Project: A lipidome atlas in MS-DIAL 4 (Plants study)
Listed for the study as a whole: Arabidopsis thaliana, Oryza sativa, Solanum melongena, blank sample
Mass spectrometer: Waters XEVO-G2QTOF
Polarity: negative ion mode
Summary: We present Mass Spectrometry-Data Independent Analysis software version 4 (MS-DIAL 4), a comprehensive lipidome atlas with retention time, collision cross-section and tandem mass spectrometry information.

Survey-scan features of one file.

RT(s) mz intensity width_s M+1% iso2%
390 439.382 4.4e2 2 - -
390 144.925 4.2e2 2 - -
390 806.659 2.6e2 4 - -
390 760.649 2.3e2 2 - -
390 159.972 4.6e2 2 - -
390 952.526 2.4e2 11 - -
390 1442.916 4.2e2 4 - -
390 952.626 2.5e2 2 - -
390 757.648 2.4e2 3 - -
391 938.539 6.7e2 3 70 -
391 187.942 4.3e2 4 - -
391 451.415 4.2e2 2 - -
391 123.054 4.0e2 2 - -
391 142.880 3.8e2 2 - -
391 958.757 2.5e2 3 79 -
391 221.847 2.6e2 2 - -
391 320.712 2.3e2 2 - -
391 951.513 3.1e2 2 - -
392 517.460 6.3e2 11 - -
392 874.691 4.8e2 4 - -
392 219.845 4.0e2 6 - -
392 695.470 5.7e2 12 42 -
392 125.036 3.5e2 4 - -
392 954.595 3.1e2 3 - -
392 937.548 6.3e2 10 - -
392 655.531 5.3e2 2 - -
392 938.530 4.9e2 2 - -
392 523.505 4.8e2 1 - -
392 607.568 3.0e2 2 - -
393 110.040 4.3e2 3 - -
393 257.819 3.2e2 7 - -
393 161.891 2.4e2 2 - -
394 101.934 5.8e2 15 - -
394 1466.924 2.7e2 6 - -
394 1059.799 2.4e2 9 - -
395 634.503 4.1e2 6 - -
395 124.054 3.6e2 7 - -
395 134.035 5.6e2 4 - -
395 144.926 3.8e2 8 - -
395 200.857 2.6e2 4 - -
396 676.521 5.2e2 7 55 -
396 697.553 3.0e2 6 - -
396 148.052 2.8e2 12 - -
398 195.811 6.7e2 15 - -
398 775.505 4.1e2 9 - -
398 199.805 3.2e2 9 - -
398 672.468 2.8e2 4 - -
398 1441.924 2.8e2 9 - -
398 1465.911 2.7e2 12 - -
399 671.531 5.5e2 6 49 -
399 624.484 3.4e2 5 - -
399 685.465 2.6e2 5 - -
400 854.654 4.8e2 6 - -
400 231.935 4.0e2 6 - -
400 730.653 3.8e2 6 - -
401 144.923 4.8e2 9 - -
401 757.676 5.5e2 6 - -
401 696.465 4.5e2 2 - -
401 144.879 4.4e2 12 - -
402 693.453 5.4e2 5 - -
402 258.903 2.6e2 6 - -
403 110.042 3.8e2 4 - -
403 116.931 3.5e2 3 - -
403 142.884 3.4e2 17 - -
403 952.520 2.9e2 2 - -
403 777.535 6.8e2 6 44 -
404 782.688 5.9e2 5 - -
404 879.673 5.3e2 5 - -
404 867.652 3.7e2 2 - -
404 773.663 3.0e2 2 - -
404 695.472 6.8e2 1 43 -
404 866.659 4.1e2 3 - -
404 195.812 3.2e2 2 - -
404 320.719 3.2e2 2 - -
404 939.541 4.7e2 9 - -
404 106.044 2.7e2 5 - -
404 245.952 2.5e2 3 - -
404 753.680 4.7e2 4 - -
404 783.681 4.2e2 1 - -
404 880.685 2.6e2 13 - -
405 159.978 6.4e2 3 - -
405 231.930 4.6e2 4 - -
405 570.494 6.7e2 4 - -
405 769.676 3.6e2 2 - -
405 747.475 3.6e2 3 - -
405 772.660 3.6e2 3 - -
405 257.822 3.4e2 4 - -
405 694.456 2.7e2 3 - -
406 913.721 5.4e2 4 - -
406 587.514 4.8e2 2 - -
406 868.670 4.0e2 3 - -
406 187.946 2.6e2 11 - -
406 800.672 2.4e2 4 - -
406 769.663 3.7e2 2 - -
406 697.475 2.8e2 2 - -
406 136.052 3.3e2 12 - -
406 869.693 2.8e2 1 - -
406 137.039 2.6e2 2 - -
406 938.529 4.2e2 2 - -
406 142.881 3.1e2 2 - -
406 150.067 3.0e2 9 - -
407 142.885 3.8e2 2 - -
407 1441.920 2.4e2 2 - -
407 596.517 2.4e2 1 - -
407 601.533 2.4e2 3 - -
408 691.441 2.9e2 2 - -
408 357.878 2.4e2 2 - -
408 144.881 4.5e2 9 - -
408 110.038 3.2e2 2 - -
408 159.975 5.4e2 5 - -
408 667.594 2.8e2 2 - -
408 629.541 3.5e2 3 - -
408 121.036 2.7e2 1 - -
408 102.933 2.7e2 14 - -
409 1447.958 5.8e2 5 - -
409 219.847 5.3e2 5 - -
409 1443.919 5.1e2 3 - -
409 695.471 4.8e2 4 - -
409 694.455 2.8e2 1 - -
409 226.900 2.5e2 3 - -
409 939.533 4.7e2 1 - -
409 467.412 4.3e2 3 - -
409 569.484 4.0e2 1 - -
409 763.602 3.2e2 2 - -
409 850.617 2.8e2 3 - -
410 134.038 3.1e2 1 - -
410 113.000 2.7e2 6 - -
410 322.711 2.3e2 2 - -
410 849.602 6.4e2 2 - -
410 546.501 5.3e2 4 - -
410 669.454 4.4e2 6 - -
410 1444.925 3.9e2 2 - -
410 1468.939 2.5e2 3 - -
410 124.050 5.6e2 3 - -
410 107.023 3.5e2 2 - -
410 137.009 2.4e2 2 - -
411 257.824 4.3e2 3 - -
411 134.035 3.8e2 1 - -
411 146.881 3.2e2 2 - -
411 130.039 2.4e2 3 - -
412 221.841 4.0e2 5 - -
412 1443.949 3.6e2 3 106 -
412 187.942 3.5e2 9 - -
412 110.035 2.5e2 3 - -
412 102.935 2.5e2 1 - -
412 628.538 6.4e2 4 - -
412 601.515 6.9e2 4 - -
412 952.521 4.4e2 2 - -
412 148.052 4.0e2 2 - -
412 200.858 2.7e2 4 - -
412 587.516 2.6e2 5 - -
413 601.529 6.3e2 7 - -
413 124.053 5.7e2 5 - -
413 602.527 4.8e2 5 - -
413 505.494 4.7e2 4 47 -
413 719.499 3.8e2 5 - -
413 670.462 3.6e2 3 - -
414 199.805 6.3e2 5 - -
414 547.477 6.6e2 4 38 -
414 231.931 4.9e2 5 - -
414 627.420 3.2e2 5 - -
414 691.441 2.9e2 11 - -
414 115.924 2.7e2 4 - -
415 640.335 6.2e2 3 37 66
415 640.321 5.1e2 5 - -
415 960.979 4.1e2 3 36 -
415 106.038 2.7e2 6 - -
415 551.547 2.4e2 3 - -
416 517.463 5.5e2 7 - -
416 255.822 4.5e2 11 - -
416 219.844 3.2e2 6 - -
416 146.970 2.6e2 5 - -
417 257.824 5.4e2 4 - -
417 898.608 2.9e2 4 - -
418 195.809 6.5e2 7 - -
419 925.618 5.0e2 5 78 -
419 951.521 4.3e2 8 - -
419 756.665 3.0e2 5 44 -
419 137.030 3.0e2 6 - -
419 467.408 6.6e2 5 - -
419 159.979 5.3e2 10 - -
420 937.548 3.5e2 4 - -
420 150.067 2.7e2 4 - -
420 695.470 5.1e2 7 - -
420 144.883 4.8e2 8 - -
420 669.455 3.7e2 11 - -
420 221.847 2.4e2 4 - -
420 452.425 2.4e2 4 - -
421 954.535 4.3e2 3 - -
421 468.421 2.5e2 5 - -
422 219.847 4.3e2 6 - -
422 671.473 5.1e2 5 - -
422 137.010 2.7e2 3 - -
422 115.918 4.5e2 2 - -
422 322.715 3.8e2 7 - -
422 693.453 6.5e2 12 - -
422 255.825 3.5e2 5 - -
422 137.035 2.7e2 2 - -
423 144.881 4.2e2 6 - -
423 144.924 3.6e2 11 - -
423 672.466 2.6e2 9 - -
423 694.458 4.6e2 1 - -
423 116.929 2.9e2 2 - -
423 125.035 2.4e2 4 - -
424 257.815 3.6e2 2 - -
424 793.601 3.5e2 1 - -
424 150.069 3.1e2 1 - -
424 160.973 2.6e2 1 - -
424 127.052 2.4e2 2 - -
424 1448.958 4.6e2 2 - -
424 187.943 3.6e2 6 - -
424 696.477 3.6e2 2 - -
424 162.895 2.6e2 4 - -
424 255.821 5.3e2 3 - -
424 704.552 3.2e2 3 - -
425 221.841 4.4e2 4 - -
425 164.050 2.5e2 1 - -
425 226.897 2.8e2 2 - -
425 517.467 2.4e2 3 - -
425 1448.975 3.3e2 2 - -
425 803.548 3.3e2 3 - -
425 224.900 2.4e2 4 - -
426 195.810 4.2e2 3 - -
426 671.472 5.8e2 10 - -
426 357.878 2.7e2 4 - -
426 937.540 6.2e2 4 - -
426 101.936 5.4e2 2 - -
426 938.531 4.4e2 11 - -
426 784.589 4.3e2 3 - -
426 142.884 4.1e2 9 - -
426 952.529 3.5e2 2 - -
426 705.553 2.5e2 4 - -
426 610.508 3.9e2 4 - -
426 600.557 3.8e2 4 - -
427 695.466 5.5e2 6 - -
427 245.952 3.6e2 7 - -
427 142.881 3.1e2 3 - -
428 783.586 5.5e2 4 - -
428 231.936 3.4e2 6 - -
428 610.520 4.7e2 4 - -
429 609.503 5.2e2 5 - -
429 110.041 2.6e2 6 - -
429 908.447 2.4e2 5 - -
430 197.811 5.6e2 8 - -
430 693.442 4.1e2 3 - -
430 195.812 4.0e2 5 - -
430 144.886 2.9e2 5 - -
430 611.511 2.8e2 6 - -
430 545.495 4.9e2 4 - -
430 127.052 2.4e2 5 - -
431 937.527 6.2e2 3 - -
431 137.034 3.6e2 3 - -
431 150.066 3.1e2 4 - -
431 681.570 3.8e2 4 - -
432 539.509 5.2e2 4 - -
432 231.933 4.7e2 4 - -
432 545.486 3.7e2 2 36 -
432 697.490 2.5e2 4 - -
432 199.803 2.5e2 2 - -
432 691.434 2.4e2 2 - -
433 787.605 4.8e2 3 - -
433 197.809 4.5e2 3 - -
433 101.937 3.2e2 2 - -
433 951.511 3.2e2 5 - -
433 137.037 2.9e2 2 - -
433 110.034 2.9e2 4 - -
433 672.469 2.6e2 3 - -
434 106.041 5.5e2 5 - -
434 148.050 4.7e2 2 - -
434 146.964 3.0e2 3 - -
434 912.481 2.7e2 6 - -
434 199.810 2.6e2 2 - -
434 182.838 2.4e2 2 - -
434 794.631 3.8e2 2 - -
434 669.447 3.8e2 2 - -
435 142.883 5.3e2 6 - -
435 144.883 5.0e2 4 - -
435 669.457 4.7e2 4 - -
435 123.057 3.9e2 9 - -
435 1447.964 3.2e2 5 29 -
435 696.475 3.0e2 1 - -
435 122.039 2.9e2 2 - -
435 598.528 5.0e2 3 - -
435 138.025 4.7e2 2 - -
435 615.545 2.9e2 1 - -
436 937.535 3.7e2 1 - -
436 545.500 3.2e2 9 - -
436 697.484 2.5e2 2 - -
436 695.469 5.6e2 12 - -
436 221.845 2.4e2 3 - -
436 195.811 4.0e2 7 - -
436 102.932 3.5e2 4 - -
437 818.599 5.0e2 2 - -
437 649.617 3.6e2 4 - -
437 224.902 3.0e2 3 - -
437 197.807 4.8e2 2 - -
437 199.805 3.2e2 2 - -
437 159.978 6.0e2 3 - -
437 257.820 4.6e2 3 - -
437 134.037 3.6e2 5 - -
437 120.059 2.5e2 2 - -
437 574.520 2.8e2 1 - -
438 136.051 4.5e2 5 - -
438 156.984 2.3e2 2 - -
438 146.965 4.3e2 3 - -
438 150.064 2.8e2 2 - -
438 655.570 4.4e2 3 - -
438 219.847 4.3e2 5 - -
438 101.934 4.2e2 4 - -
438 130.993 2.7e2 1 - -
439 148.052 2.7e2 5 - -
439 187.941 3.4e2 3 - -
439 144.925 3.0e2 2 - -
439 231.932 2.8e2 3 - -
439 156.979 2.6e2 3 - -
439 320.710 2.5e2 2 - -
439 127.054 3.5e2 3 - -
439 696.476 3.1e2 4 - -
439 951.519 2.4e2 5 - -
440 669.455 3.0e2 5 - -
440 656.571 2.6e2 4 - -
440 160.977 2.4e2 2 - -
441 150.069 2.6e2 4 - -
441 110.034 3.1e2 3 - -
442 255.824 6.5e2 10 - -
442 258.905 2.5e2 2 - -
442 937.542 5.8e2 3 - -
442 322.720 2.6e2 3 - -
442 142.885 2.6e2 3 - -
443 127.052 4.2e2 2 - -
443 573.523 3.4e2 3 - -
443 148.052 3.2e2 4 - -
443 231.930 3.4e2 2 - -
443 187.943 2.3e2 3 - -
444 534.531 3.6e2 3 - -
444 156.982 2.8e2 4 - -
444 123.054 2.6e2 2 - -
444 110.040 2.4e2 2 - -
444 694.459 3.9e2 6 - -
444 137.007 3.0e2 2 - -
444 102.933 2.4e2 7 - -
445 255.821 3.6e2 3 - -
445 668.358 4.1e2 5 - -
445 485.289 3.0e2 3 - -
446 245.947 2.6e2 7 - -
446 320.720 2.6e2 4 - -
447 691.437 2.6e2 10 - -
447 162.842 2.4e2 4 - -
447 670.355 2.6e2 4 - -
448 110.034 4.2e2 2 - -
448 997.816 3.2e2 4 - -
448 199.806 3.8e2 3 - -
449 159.976 6.7e2 9 - -
449 612.544 4.3e2 3 - -
449 231.931 2.8e2 2 - -
449 196.881 2.7e2 3 - -
449 110.040 3.0e2 2 - -
450 637.563 4.5e2 5 - -
450 257.817 4.3e2 2 - -
450 672.465 2.4e2 7 - -
450 195.815 5.7e2 3 - -
451 517.460 2.5e2 3 - -
451 169.879 2.8e2 2 - -
451 106.041 6.4e2 3 - -
451 136.050 5.2e2 2 - -
451 669.456 3.9e2 3 - -
451 144.882 4.3e2 12 - -
451 221.838 3.1e2 2 - -
452 937.544 5.0e2 3 - -
452 670.578 4.1e2 1 - -
452 150.065 3.4e2 2 - -
452 127.052 4.6e2 3 - -
452 144.924 4.2e2 4 - -
452 951.507 3.0e2 4 - -
452 672.469 2.5e2 4 - -
452 125.037 2.4e2 2 - -
452 101.934 4.6e2 5 - -
452 148.052 2.7e2 9 - -
452 259.817 2.4e2 3 - -
453 693.448 6.0e2 7 - -
453 952.532 2.5e2 1 - -
453 102.936 3.5e2 2 - -
454 231.930 4.3e2 3 - -
454 110.036 4.1e2 1 - -
454 691.443 3.5e2 3 - -
454 146.964 3.5e2 4 - -
454 182.837 2.8e2 2 - -
454 825.741 2.4e2 2 - -
454 134.036 2.8e2 3 - -
455 162.891 4.1e2 2 - -
455 123.056 3.5e2 5 - -
455 573.544 3.4e2 2 - -
455 136.051 3.1e2 3 - -
455 691.433 2.6e2 4 - -
455 160.976 2.6e2 3 - -
455 124.053 5.0e2 4 - -
455 670.448 3.1e2 2 - -
455 695.462 5.8e2 2 - -
455 938.550 4.8e2 4 59 -
455 125.034 2.9e2 3 - -
